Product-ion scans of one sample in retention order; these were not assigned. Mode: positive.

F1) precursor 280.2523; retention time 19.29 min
mass	abundance
263.2065	100.0
245.1942	39.5
262.2445	22.4
244.1764	7.3
165.1017	3.8
184.1776	3.6
164.0777	3.3
179.0963	3.1
163.0816	3.0
243.1610	2.7
198.1128	2.6
151.1014	2.4
178.0992	2.3
149.0398	2.3

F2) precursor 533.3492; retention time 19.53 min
mass	abundance
515.4986	100.0
473.3999	46.2
487.2274	40.3
474.4024	27.7
516.4400	26.6
524.9231	23.7
451.2224	19.7
514.5771	16.7
475.3715	16.4
477.4189	15.8
497.4047	15.5
339.3512	15.0
498.3659	12.2
489.8596	11.9

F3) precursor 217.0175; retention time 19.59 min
mass	abundance
157.0737	100.0
199.1494	54.9
155.0610	51.2
173.0611	45.2
175.9927	29.4
147.1325	19.2
161.1789	19.2
133.0180	17.4
175.2096	15.7
119.0481	10.8
121.1461	10.5
158.0044	9.6
115.0323	9.3
129.0498	9.0

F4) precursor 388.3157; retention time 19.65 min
mass	abundance
371.2728	100.0
370.3427	56.9
347.3249	15.9
332.2383	15.2
346.1667	14.7
328.2553	12.7
302.3354	11.8
269.1418	10.1
254.1962	6.4
358.3957	5.5
229.1404	5.4
330.1997	5.3
211.2137	5.3
343.2359	4.8

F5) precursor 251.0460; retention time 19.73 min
mass	abundance
233.1537	100.0
123.1160	17.0
232.1289	16.9
215.2111	14.5
175.2030	9.9
149.0661	9.3
167.1545	9.1
191.1521	8.5
163.0632	8.0
205.2302	7.8
121.1034	7.7
165.1592	7.3
151.1104	7.3
109.0667	7.2

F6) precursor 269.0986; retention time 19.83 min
mass	abundance
251.2082	100.0
233.2300	81.8
123.0621	10.2
137.1718	9.4
163.1738	9.3
111.1204	9.2
109.0325	9.0
149.1361	8.3
155.1749	7.3
177.1915	6.6
95.0822	4.5
127.1218	4.3
167.1834	3.8
223.2737	3.8

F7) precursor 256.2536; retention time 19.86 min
mass	abundance
238.1797	100.0
220.1615	53.7
239.1614	43.1
221.1507	22.1
219.1985	6.1
237.1503	4.3
150.1454	3.6
164.0582	3.4
185.2242	3.3
199.1197	3.1
142.1299	3.0
128.0135	3.0
157.0429	2.8
138.1075	2.7

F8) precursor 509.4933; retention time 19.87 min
mass	abundance
255.2514	100.0
254.2469	64.0
238.2259	58.6
155.0105	47.4
256.2552	47.4
90.9715	35.8
184.0731	35.6
183.0828	30.8
309.8297	28.6
402.8599	28.1
473.9642	28.1
221.2185	27.9
335.2079	26.7
488.1766	26.4

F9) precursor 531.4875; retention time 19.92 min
mass	abundance
390.3312	100.0
278.2313	57.5
254.2177	30.7
531.4838	29.6
513.4402	19.2
389.3037	11.9
261.2470	7.7
243.1441	7.4
514.4175	5.1
473.3921	5.1
484.9390	4.1
475.1631	3.3
471.3474	3.1
219.1273	2.6

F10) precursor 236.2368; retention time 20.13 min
mass	abundance
219.2400	100.0
195.1441	33.3
135.1051	10.6
149.1363	8.6
109.0421	7.4
137.1459	7.4
83.1157	7.3
81.0659	6.8
97.0980	5.6
111.1295	5.3
125.1079	5.2
95.0338	4.2
121.0971	3.7
85.0992	3.3

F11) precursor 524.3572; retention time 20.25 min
mass	abundance
184.0732	100.0
524.3603	61.0
104.1068	41.7
185.0769	40.7
186.0777	26.4
463.2194	17.1
506.3510	16.4
105.1100	15.0
167.9793	4.6
341.2982	2.2
481.2271	2.1
273.1796	1.4
106.1102	1.3
258.1089	1.0

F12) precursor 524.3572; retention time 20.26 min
mass	abundance
506.4037	100.0
463.2773	17.9
184.0057	16.0
185.0237	8.3
186.0490	5.1
507.4511	4.0
339.3052	3.5
464.3597	3.3
504.4035	2.7
167.9430	1.6

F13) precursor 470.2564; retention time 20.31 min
mass	abundance
217.0178	100.0
303.0970	35.0
101.0660	12.3
456.4462	11.0
280.2032	10.8
235.2493	10.1
94.0199	10.0

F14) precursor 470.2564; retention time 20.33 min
mass	abundance
216.9938	100.0
452.4603	21.1
303.1270	9.9
276.2213	8.7
453.5030	8.1
410.3417	3.7
461.6802	3.0
426.3605	2.7
361.8594	2.6
277.2737	2.5
217.8372	2.4
412.4169	2.2
333.3865	2.2
394.4537	2.0

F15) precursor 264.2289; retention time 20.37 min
mass	abundance
245.2252	100.0
246.2558	86.8
134.9939	42.0
175.1817	38.1
149.1406	27.0
166.1463	20.7
123.1595	20.2
194.2423	19.7
247.2544	16.1
176.1012	15.9
189.1124	14.6
151.1582	11.4
180.1672	11.2
109.1416	10.1

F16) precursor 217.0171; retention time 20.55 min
mass	abundance
157.0139	100.0
173.0664	80.0
199.0870	62.9
155.0398	35.7
175.9644	24.4
175.0703	24.3
189.1562	11.7
133.1162	9.0
147.1269	6.7
158.0207	6.4
161.0927	6.2
199.8913	6.1
156.0086	4.8
115.0577	4.3

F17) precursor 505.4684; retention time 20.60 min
mass	abundance
184.0733	100.0
462.2558	42.1
446.2776	22.3
198.9739	20.3
220.9570	11.9
128.9541	10.1
464.0681	9.8
208.0646	9.5
246.1040	9.5
430.9477	9.0
285.1847	8.5
352.4287	8.5
279.8323	8.0

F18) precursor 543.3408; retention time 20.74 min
mass	abundance
525.4531	100.0
483.3733	72.7
487.2857	54.3
485.4598	40.7
526.3104	35.1
458.8784	28.0
283.2441	22.5
484.3257	19.2
482.2824	19.1
481.4107	16.1
524.8102	15.1
507.4346	14.4
508.4095	13.9
499.4953	13.6

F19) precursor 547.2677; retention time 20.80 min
mass	abundance
491.3493	100.0
529.4664	67.2
530.4378	35.4
220.9364	25.5
490.3979	25.1
489.3990	19.7
487.4537	18.6
164.8817	15.0
488.4046	11.4
441.3453	9.4
528.3752	9.2
459.5199	6.8
524.9019	6.1
502.6797	6.1

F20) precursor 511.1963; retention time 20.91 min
mass	abundance
455.1358	100.0
511.1982	58.1
184.0733	13.1
104.1069	4.4

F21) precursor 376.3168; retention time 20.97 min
mass	abundance
321.0378	100.0
376.3166	60.4
316.1732	7.6
223.0215	3.4
358.3154	3.1
279.1516	2.6
146.9574	2.1
320.1989	1.8
359.2386	1.5
241.0804	1.5
321.8406	1.1

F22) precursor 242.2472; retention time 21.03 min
mass	abundance
102.0372	100.0
88.1163	53.1
74.0794	29.3
116.0103	20.3
158.1555	15.2
225.2588	15.0
100.0935	14.9
224.1950	13.7
114.1469	11.5
200.2398	11.5
205.1910	10.1
125.0365	8.1
151.1131	7.0
110.8927	6.1

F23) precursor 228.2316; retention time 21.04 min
mass	abundance
211.1014	100.0
193.1452	87.5
210.1324	51.0
102.1085	42.9
88.0887	28.3
175.1499	26.5
192.1989	19.6
128.0659	16.0
130.1466	12.8
167.9192	10.9
116.0628	8.5
186.1159	6.9
182.0938	5.9
85.0977	5.7

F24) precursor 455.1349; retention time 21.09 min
mass	abundance
455.1356	100.0
315.1186	3.4
128.9533	3.3
375.1647	3.3
167.1050	2.8
270.7575	2.1
143.8241	2.0
179.9254	2.0
438.0359	1.9
288.7261	1.9
251.9600	1.8
358.1405	1.8
302.0454	1.7
436.8318	1.7

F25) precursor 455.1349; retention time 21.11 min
mass	abundance
437.3713	100.0
438.4239	22.2
436.4912	17.9
395.3347	15.7
447.0822	13.9
399.3587	12.3
397.1758	12.1
423.5076	11.2
411.3099	9.2
391.2309	9.0
255.1854	8.9
419.4008	8.7
394.4774	8.1
375.3422	7.3

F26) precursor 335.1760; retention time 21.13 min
mass	abundance
317.2921	100.0
279.0802	60.6
243.2281	28.7
271.2974	17.2
277.2054	14.3
123.0115	13.7
223.0363	12.1
251.2192	10.9
237.2466	9.6
299.2096	9.2
193.0929	8.4
235.2451	8.2
165.1094	7.7
275.1933	7.5

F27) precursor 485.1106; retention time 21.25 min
mass	abundance
485.1121	100.0
104.1068	16.1
105.1101	6.0
184.0734	2.0
185.0770	1.1
133.1014	0.8
106.1103	0.8
186.0778	0.7

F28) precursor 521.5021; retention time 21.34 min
mass	abundance
280.2211	100.0
242.1670	15.1
263.1745	11.0
504.3991	10.3
503.3868	8.6
245.2395	6.1
461.3649	3.8
349.2999	2.3
463.3445	2.2
184.0179	1.9
462.3518	1.5
447.2751	1.3
485.2901	1.1

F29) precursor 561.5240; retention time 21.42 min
mass	abundance
281.2506	100.0
282.2323	54.5
280.2392	51.7
264.2100	15.7
246.1691	8.7
265.2130	8.6
263.1625	7.9
245.1931	5.3
247.2474	3.4
461.2910	3.2
543.5352	3.1
544.5640	1.7
501.4678	1.5
443.4522	1.1

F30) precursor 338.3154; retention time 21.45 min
mass	abundance
320.2861	100.0
321.3429	92.8
282.2030	46.1
240.2066	45.9
226.1009	42.4
212.1379	33.9
296.1938	31.8
254.1870	31.2
268.3096	30.0
186.1165	29.2
278.2830	29.1
292.2273	25.7
242.1216	25.3
172.0076	24.5

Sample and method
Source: Homo sapiens
Acquired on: LTQ Orbitrap Velos
Study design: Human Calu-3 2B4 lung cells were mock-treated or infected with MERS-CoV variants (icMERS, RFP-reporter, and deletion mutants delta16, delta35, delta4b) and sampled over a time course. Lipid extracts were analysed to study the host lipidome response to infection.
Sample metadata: time: 24 hours; method: lipidomics, positive mode; treatment: mock infection; material: Calu-3 2B4 cells
Title: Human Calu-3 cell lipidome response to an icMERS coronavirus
